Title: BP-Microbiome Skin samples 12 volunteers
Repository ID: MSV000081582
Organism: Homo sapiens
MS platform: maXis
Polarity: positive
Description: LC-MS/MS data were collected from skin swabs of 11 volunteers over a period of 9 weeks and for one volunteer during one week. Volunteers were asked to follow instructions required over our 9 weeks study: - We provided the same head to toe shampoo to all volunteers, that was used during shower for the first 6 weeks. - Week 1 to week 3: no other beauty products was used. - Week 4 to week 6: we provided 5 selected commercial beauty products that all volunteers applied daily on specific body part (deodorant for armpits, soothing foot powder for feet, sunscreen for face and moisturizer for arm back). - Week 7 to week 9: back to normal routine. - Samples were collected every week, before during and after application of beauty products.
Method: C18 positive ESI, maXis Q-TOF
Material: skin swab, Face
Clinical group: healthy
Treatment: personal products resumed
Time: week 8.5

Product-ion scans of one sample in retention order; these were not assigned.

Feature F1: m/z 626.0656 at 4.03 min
strong (>30%): 83.059 131.070 133.086 153.090 177.056 177.112 178.119 180.125 191.073 199.129 209.079 212.132 221.139 233.078 234.148 254.141 265.163 305.856 311.174 327.230 352.218 413.156 417.151 518.293 519.054 549.180 621.705 622.369

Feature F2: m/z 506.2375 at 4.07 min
strong (>30%): 87.045 89.060 124.082 131.053 133.086 166.088 177.111 196.080 199.134 210.104 218.062 221.114 221.140 232.126 233.139 255.182 270.836 283.170 284.932 309.150 310.149 337.183 339.201 353.219 440.255 465.273 471.207 499.810

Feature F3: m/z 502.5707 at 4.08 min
strong (>30%): 80.058 89.059 102.064 104.054 117.088 124.081 133.086 134.040 146.090 156.100 164.101 168.100 177.110 188.099 221.137 222.144 233.096 261.148 265.218 267.142 309.187 325.223 326.655 341.214 354.217 363.136 437.290 469.447

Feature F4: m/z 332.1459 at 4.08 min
strong (>30%): 149.061 212.112
medium (5-30%): 99.084 137.058 138.065 140.140 149.994 168.077 187.189 233.160 251.155 252.174 256.104 266.080 266.921 277.041 279.189 279.233 295.187 296.216 299.190 307.217 311.668

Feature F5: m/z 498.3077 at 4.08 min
strong (>30%): 87.043 124.082 133.084 143.047 146.090 155.071 155.091 163.041 165.129 177.111 181.063 189.090 206.118 221.141 261.114 270.832 309.108 309.692 335.156 350.162 357.142 375.749 431.151 463.271 465.256 478.792 495.297 496.354

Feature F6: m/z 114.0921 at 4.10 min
strong (>30%): 114.091
medium (5-30%): 109.755

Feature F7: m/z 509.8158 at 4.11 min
strong (>30%): 89.062 124.084 133.084 155.098 213.112 221.141 243.152 284.181 306.103 310.151 507.251
medium (5-30%): 151.113 177.121 179.110 191.101 200.137 234.154 235.055 283.156 296.188 296.784 329.142 339.234 407.217 467.824 490.252 491.216 507.292

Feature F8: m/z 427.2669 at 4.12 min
strong (>30%): 127.112 133.093 140.069 147.115 177.121 183.124 209.045 217.124 220.098 241.110 287.205 295.119 299.117 313.000 321.174 337.194 353.772 377.234 381.132 393.224 395.232 409.113 417.702 425.138 425.211 425.322 425.351 427.266

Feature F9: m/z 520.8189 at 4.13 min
strong (>30%): 102.064 119.087 125.098 133.087 144.074 149.816 151.111 153.067 153.090 163.114 184.118 199.120 229.146 245.133 289.203 304.162 307.220 339.223 341.861 354.116 411.271 462.542 467.334 482.235 485.304 503.274 519.194 519.306

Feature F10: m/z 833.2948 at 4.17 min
strong (>30%): 175.040 179.068 191.071 238.097 253.125 276.171 321.163 345.139 393.104 435.098 484.148 551.148 564.940 833.294
medium (5-30%): 167.068 189.092 267.064 282.177 301.111 331.074 351.122 403.112 425.109 506.141 533.326 646.948 669.161 798.372

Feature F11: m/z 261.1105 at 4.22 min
strong (>30%): 133.102 261.113
medium (5-30%): 119.002 133.118 155.113 179.100 201.142 217.159 219.176 225.155 229.131 230.128 241.125 242.216 245.152

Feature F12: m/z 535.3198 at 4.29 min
strong (>30%): 87.042 90.062 102.068 107.074 110.074 133.029 133.086 134.095 155.102 159.115 161.094 164.103 168.108 175.866 177.114 178.138 190.116 197.078 199.128 210.125 221.136 228.139 270.836 277.104 370.205 440.138 472.237 505.229
